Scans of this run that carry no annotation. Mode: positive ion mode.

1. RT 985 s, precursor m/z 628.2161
373.0858	1000
339.3126	732
447.1376	586
371.1211	553
372.1192	393
357.0982	384
345.2955	343
521.1207	257
445.1673	206
355.2008	198
446.1881	159
356.1848	132
271.2742	118
431.1487	117
265.3185	113
340.3485	105
346.3477	99
223.1900	98

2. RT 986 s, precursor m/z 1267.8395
1191.9679	1000
1211.9324	765
1267.8384	450
728.3878	347
1100.8646	188
1071.4491	176
639.2463	175
929.4926	162
1207.9100	162
1210.1205	158
816.3243	156
899.6420	142
1135.8154	141
545.2342	139
1182.7400	121
731.5249	120
685.6819	119
1199.3625	118

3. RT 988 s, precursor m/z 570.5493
272.3023	1000
225.1966	570
254.3098	254
328.3410	131
553.5204	126
135.0375	114
151.0977	70
552.5280	54
158.1144	50
371.2058	44
271.3269	41
137.1390	39
125.1284	38
121.1007	38
172.1404	37
123.0499	35
153.1746	33
283.2892	30

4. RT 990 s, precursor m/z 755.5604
184.0742	1000
570.5502	243
185.0779	133
222.0162	49

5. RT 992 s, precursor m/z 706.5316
184.0745	1000
185.0780	288
186.0788	129

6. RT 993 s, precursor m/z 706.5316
184.0122	1000
184.9935	332
186.0007	141

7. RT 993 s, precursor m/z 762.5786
184.0741	1000
621.4852	134
337.2762	89
163.1497	54
392.1624	52
324.0128	41
168.0355	39
430.9132	36
431.7841	36
742.7996	36
708.8394	36
591.7297	35
113.0899	35
607.3684	34
163.8431	34
742.9111	33
172.9418	33
457.9137	31

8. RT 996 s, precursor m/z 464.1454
222.2227	1000
240.2335	195
210.2226	109
236.2381	52

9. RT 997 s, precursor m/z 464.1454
222.2024	1000
446.5340	952
447.2033	616
434.4494	182
240.2425	75
242.2603	56
264.2851	43
236.2413	41

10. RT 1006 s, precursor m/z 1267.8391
1097.6250	1000
1041.6775	380
725.6716	316
985.2361	288
819.6410	284
1040.7448	250
1250.7628	250
753.5246	219
1186.0433	198
1099.1473	196
929.5850	139
1223.9373	127
292.3664	111
1153.3202	105
931.6955	105
1249.7703	101
1178.8860	65
939.5071	61

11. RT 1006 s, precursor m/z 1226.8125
1153.7017	1000
1097.7437	560
1041.6934	304
1152.7739	293
1097.0369	287
1041.0552	113
931.6768	59
985.5935	55
1154.6282	38
1095.8134	34
875.6549	32

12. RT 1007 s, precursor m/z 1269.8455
1042.6699	1000
986.6916	695
932.5149	564
985.5492	465
1040.2854	415
1100.0563	353
753.4907	261
929.6853	250
1252.6003	229
1154.1057	227
820.5607	222
1193.6914	203
615.4661	188
1041.4537	176
732.7448	176
1097.8600	169
1231.4587	168
1098.7429	157

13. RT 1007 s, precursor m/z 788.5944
730.5285	1000
603.5367	785
728.5928	691
729.5594	522
589.5141	449
577.6172	408
647.5245	381
770.5788	349
610.6617	262
771.6156	224
602.7848	221
184.0111	181
476.1598	166
450.2968	136
313.2806	126
769.7101	123
731.3706	107
605.6500	99

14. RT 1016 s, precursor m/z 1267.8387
962.0620	1000
752.6860	998
931.6645	799
1181.6576	684
1211.6555	670
1041.6718	595
1207.7080	577
1097.4189	519
476.3065	382
938.5307	326
1040.5646	321
842.5552	302
815.0170	255
1248.8547	198
1180.7059	185
753.3244	143
1079.5355	135
1136.3722	127

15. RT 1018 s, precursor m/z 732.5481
184.0268	1000
185.0038	253
186.0634	109
672.5135	31

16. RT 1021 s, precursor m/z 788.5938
184.0739	1000
464.6761	74
367.1934	70
274.0457	69
482.9528	67
272.8569	65
312.9643	64
742.1630	64
175.8462	63
213.0595	62
647.4843	62
269.1467	62
326.9188	60
90.0665	59
364.3623	59
119.0646	57
114.0115	57
115.9356	56

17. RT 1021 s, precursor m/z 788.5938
730.6371	1000
603.5578	679
647.4906	514
184.0335	205
729.5565	153
771.6025	139
770.5537	122
589.6897	106
601.7237	80
602.6077	71
769.8737	71
368.3026	59
706.5474	58
577.5750	52
476.5281	49
690.4921	44
367.3141	42
758.6660	42

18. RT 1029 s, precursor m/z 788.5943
184.0741	1000
603.5371	338
339.2914	78
265.2545	70
698.1884	60
95.0860	50
719.0751	42
757.7322	30

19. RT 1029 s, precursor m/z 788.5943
603.5338	1000
730.6157	128
647.5540	110
184.0372	36
729.5371	33

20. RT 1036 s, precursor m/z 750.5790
692.7108	1000
609.6476	970
184.0854	210
692.0026	210
565.6539	158
496.3950	147
578.4867	95
497.4662	77
392.4522	55
732.5645	53
551.8417	52
691.0168	49
711.4885	41
349.3119	39
359.3506	32
466.8021	32
662.5914	31
750.5864	31

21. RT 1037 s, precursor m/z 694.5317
184.0742	1000
185.0778	285
186.0785	132

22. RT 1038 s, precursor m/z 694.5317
184.0244	1000
185.0427	325
186.0360	138

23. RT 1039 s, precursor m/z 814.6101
184.0742	1000
631.4721	264
146.9821	122
676.0580	65
755.4648	43
337.1175	41
229.1680	40
344.0335	38
617.0367	38
128.9496	37
227.9207	37
265.9168	36
785.2943	36
523.1566	34
192.8465	34
129.8894	34
227.7741	33

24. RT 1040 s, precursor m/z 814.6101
755.4888	1000
629.7156	591
756.6032	477
796.6413	166
628.8160	157
673.4926	148
184.0269	133
627.5803	115
797.6139	82
631.5638	66
603.7125	52

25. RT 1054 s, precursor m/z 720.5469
184.0741	1000
185.0778	254
720.5463	111
186.0785	107

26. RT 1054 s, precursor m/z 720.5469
184.0140	1000
185.0262	290
186.0318	104
720.5471	104
596.5193	37

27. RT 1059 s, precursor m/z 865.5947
680.5572	1000
780.6811	137
605.7369	73
807.5484	56
477.4332	55
504.5778	55
764.5609	53
724.5449	47
579.8073	46
802.6430	36
581.3752	36
339.3391	36
754.4717	31

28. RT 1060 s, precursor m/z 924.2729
664.6448	1000
663.6846	880
282.9123	524
842.6414	253
850.6868	232
641.6164	192
905.6961	172
566.3325	170
906.9520	136
654.3974	132
567.1592	126
700.8578	125
553.6215	106
781.8988	101
306.1106	101
868.3176	99
406.3310	97
765.8350	97

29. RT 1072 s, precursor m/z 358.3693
340.3223	1000
341.2501	280
268.3285	268
145.1412	147
106.1273	134
301.2690	81
88.0741	62
297.7034	60
130.9245	54
164.0124	44
266.2536	37
270.2705	37
151.1063	33
198.9679	31
322.3399	30

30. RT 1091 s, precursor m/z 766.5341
146.9825	1000
583.4722	858
184.0741	815
561.4903	420
707.4648	268
625.5126	194
766.5405	101
340.2943	81
339.2912	59
341.2979	41
95.0857	33
121.1018	33
133.0866	30

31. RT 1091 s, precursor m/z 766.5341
707.7326	1000
625.5922	376
583.5651	110
624.6400	108
623.5909	36

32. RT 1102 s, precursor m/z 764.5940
623.5372	1000
706.5933	220
746.5891	114
184.0305	62
579.6461	35

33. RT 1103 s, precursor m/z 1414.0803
707.5686	1000
706.5774	654
708.5604	562
721.5778	164
720.6109	76
722.5475	75
1355.1227	61
890.6530	53
891.6660	47
889.6990	43

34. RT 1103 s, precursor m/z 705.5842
184.0742	1000
185.0780	275
186.0785	121

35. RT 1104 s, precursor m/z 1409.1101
889.6959	1000
706.5775	906
703.6014	686
888.9386	213
720.5928	102
890.3217	34
717.5989	32

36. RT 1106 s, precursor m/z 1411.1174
890.6182	1000
707.5897	812
891.6426	765
704.6169	717
706.6410	555
708.5416	531
889.5292	527
703.5675	427
705.6390	340
721.6261	113
720.4180	81
722.6255	65
831.7125	35
686.6234	34

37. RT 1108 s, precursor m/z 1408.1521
704.5529	1000
887.6184	705
703.5290	618
888.6608	550
705.5621	524
886.6996	303
686.0186	41
367.1914	36
706.1652	31
717.8666	30
719.5251	30

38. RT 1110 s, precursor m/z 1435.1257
916.6113	1000
915.5588	972
732.4941	835
733.5448	708
703.5720	562
704.5814	499
746.5765	101
747.5699	93
914.3394	38

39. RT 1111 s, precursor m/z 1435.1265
915.5521	1000
732.5421	811
703.5750	544
746.5709	93

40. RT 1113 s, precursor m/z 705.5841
184.0742	1000
185.0779	264
186.0786	123

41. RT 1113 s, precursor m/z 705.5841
184.0732	1000
185.1002	312
687.7455	150
186.1610	133

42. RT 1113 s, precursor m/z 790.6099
184.0435	1000
732.6162	956
649.5526	835
605.5907	367
610.6473	274
524.4311	160
262.2761	147
731.7879	72
604.6465	66
628.7321	56
650.1823	54
591.6761	53
506.4186	51
733.3272	31

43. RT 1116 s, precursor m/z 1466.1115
733.5829	1000
732.5500	622
734.5509	589
747.6016	128
746.5577	86
748.6021	69
916.6610	55
1407.1753	49
917.6329	42

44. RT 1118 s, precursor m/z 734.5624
184.0267	1000
185.0566	258
186.0386	118

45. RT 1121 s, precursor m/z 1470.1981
915.5675	1000
732.5306	849
738.5584	663
746.5275	83
752.7679	31

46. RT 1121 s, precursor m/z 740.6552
184.0166	1000
185.0497	270
722.7355	172
186.0572	128
599.5312	105

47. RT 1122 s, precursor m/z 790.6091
184.0479	1000
732.6321	984
649.6043	323
524.3731	197
605.6556	124
731.7931	95

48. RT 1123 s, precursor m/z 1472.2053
916.7439	1000
733.6276	812
917.6710	775
739.7117	650
732.6245	641
915.8975	630
738.6723	479
734.6159	462
740.6626	389
915.0490	143
747.6978	104
746.6809	75
748.6446	56
1413.3138	43
754.7419	40
753.8027	30

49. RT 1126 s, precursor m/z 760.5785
701.5636	1000
184.0604	649
185.0297	122
186.0232	38
577.5790	34

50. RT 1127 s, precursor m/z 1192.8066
1063.5934	1000
1119.1627	620
1007.7197	590
1045.7552	566
1101.8652	430
989.5689	424
1119.8188	411
897.6962	360
1062.5863	302
1007.0392	282
1117.9971	223
1157.8550	184
951.3253	170
899.6170	159
801.4040	158
259.2333	154
745.3378	143
785.5564	129

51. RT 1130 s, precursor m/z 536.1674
299.0632	1000
415.0387	432
149.0456	359
281.0524	331
167.0563	219
344.9780	192
359.0302	161
223.0648	88
239.0962	79
221.0854	74
341.0191	47
91.0578	33
225.0440	32

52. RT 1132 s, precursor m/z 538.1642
301.0607	1000
299.0630	756
149.0456	598
417.0364	500
300.0635	383
167.0562	357
346.9759	333
283.0499	309
281.0523	248
361.0275	203
151.0423	152
282.0533	132
344.9778	118
91.0578	103
169.0528	96
239.0964	93
223.0643	92
150.0450	84

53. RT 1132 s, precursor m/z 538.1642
521.1046	1000
505.0018	657
283.0143	231
281.0174	162
520.3705	147
282.0067	91

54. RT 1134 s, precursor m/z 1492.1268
759.6750	1000
733.6694	933
760.6469	567
732.6993	545
758.6188	515
734.6520	445
773.6913	161
774.7111	120
747.6738	98
748.7324	84
1433.3073	68
942.7114	64
746.7848	59
772.5931	55
917.7318	49
916.7781	46
1432.5616	32
943.7324	31

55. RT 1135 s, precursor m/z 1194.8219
841.1558	1000
729.1377	894
731.5005	735
785.4285	712
897.1753	568
784.5184	567
675.4451	505
619.3586	325
563.3120	247
839.7946	187
899.6763	153
953.2059	142
843.6077	142
787.5558	131
727.4708	74
895.7548	62
842.2568	52
786.6941	35

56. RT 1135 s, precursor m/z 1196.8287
564.2334	1000
732.4211	745
563.2297	679
620.2962	662
676.3588	653
219.1752	628
733.4249	578
565.2355	448
677.3612	398
619.2931	370
731.4194	317
901.6130	304
621.2986	303
675.3549	289
220.1788	274
789.4874	269
788.4838	269
845.5517	237

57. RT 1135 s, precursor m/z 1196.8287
786.3799	1000
842.4103	940
841.3471	934
785.2897	916
732.5230	698
729.5421	579
731.4496	532
730.3818	520
898.3575	456
676.4627	440
897.4034	380
675.4765	365
787.4435	279
728.7734	258
843.4830	249
620.3831	225
619.3735	219
563.3142	217

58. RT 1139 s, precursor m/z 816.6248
758.6187	1000
631.6246	684
675.6565	255
757.6522	153
184.1267	139
630.8862	100
756.5884	98
773.6505	89
629.7770	46
770.7471	35

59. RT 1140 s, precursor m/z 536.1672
299.0632	1000
415.0387	442
149.0456	374
281.0524	345
167.0563	218
344.9781	187
359.0301	165
223.0648	95
239.0961	76
221.0855	75
341.0194	47
91.0578	41
503.1089	32
225.0441	32

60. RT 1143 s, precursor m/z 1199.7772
921.6918	1000
922.7070	484
899.5889	147
732.3833	128
843.7784	126
733.4742	125
845.4247	119
734.4629	117
788.4488	116
900.5715	99
731.3684	97
844.5617	96
842.8039	79
789.5349	79
786.7751	78
735.5047	75
787.6103	68
901.4450	64

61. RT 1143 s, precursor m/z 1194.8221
841.1945	1000
731.4990	800
785.4246	610
784.8116	601
675.4478	597
729.4043	532
897.2645	520
728.7667	363
619.3693	341
839.8554	282
563.3157	279
843.6114	178
787.5150	162
783.6273	159
895.8395	149
899.8067	133
953.4000	132
727.7172	67

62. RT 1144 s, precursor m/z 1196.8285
842.3728	1000
786.4864	853
785.4589	831
731.4337	619
732.4837	603
730.3785	595
898.2128	585
841.1833	541
729.4359	498
676.4378	453
787.4770	450
843.3597	432
733.5082	294
675.4525	288
899.4276	278
620.3868	251
677.4451	219
564.2745	209

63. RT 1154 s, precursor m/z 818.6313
184.0741	1000
633.5749	163
635.5027	156
146.9822	129
613.5242	53
125.0001	38
631.5759	34
95.0856	33
185.0776	31

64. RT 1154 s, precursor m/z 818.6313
633.6581	1000
759.7059	390
760.6211	247
632.8233	243
631.6757	125
635.6349	99
184.0677	77
758.8683	58
677.5799	50
780.6281	40

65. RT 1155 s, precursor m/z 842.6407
784.6715	1000
657.7613	202
783.9482	166
701.6526	65
782.9067	54
656.8845	49

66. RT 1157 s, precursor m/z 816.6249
184.0742	1000
631.5696	606
675.5391	71
293.2843	62
265.2541	62
121.1018	54
352.2859	53
367.3216	52
109.1015	48
135.1174	47
97.1013	45
95.0858	44
472.9870	34
345.6800	30

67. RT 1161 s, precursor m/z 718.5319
577.5367	1000
576.5975	160
575.5518	103

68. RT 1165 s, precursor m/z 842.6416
783.4312	1000
784.5481	594
657.5853	328
701.5139	293
659.5517	127
760.5541	107
656.6801	35

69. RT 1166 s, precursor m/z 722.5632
184.0742	1000
185.0779	264
186.0786	110
722.5585	49

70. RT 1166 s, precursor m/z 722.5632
183.9950	1000
185.0338	280
186.0252	117
598.5250	93
722.5671	63
705.5917	32

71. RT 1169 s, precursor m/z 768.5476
146.9824	1000
184.0741	659
585.4872	631
563.5059	439
709.4808	250
768.5566	121
627.5274	60
185.0777	45

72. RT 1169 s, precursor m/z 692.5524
184.0744	1000
185.0780	231
692.5596	139
186.0789	102

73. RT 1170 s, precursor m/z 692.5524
184.0503	1000
185.0489	296
186.0524	117
452.4801	45
451.4584	40

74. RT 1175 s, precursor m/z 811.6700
753.6559	1000
184.0561	375
714.5586	222
185.0786	137
529.3393	107
528.3987	81
208.0771	80
752.6661	77
794.6011	64
768.5977	63
186.1074	63
627.8165	59
605.6501	57
671.9606	49
626.6723	47
769.6042	38
464.2903	36
506.4554	34

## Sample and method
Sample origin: Homo sapiens
Acquired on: LTQ Orbitrap Velos
Study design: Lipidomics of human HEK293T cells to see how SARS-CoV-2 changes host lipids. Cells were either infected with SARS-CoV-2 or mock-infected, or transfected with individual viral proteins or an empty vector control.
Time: 48 h
Material: cells
Strain: HEK293T
Data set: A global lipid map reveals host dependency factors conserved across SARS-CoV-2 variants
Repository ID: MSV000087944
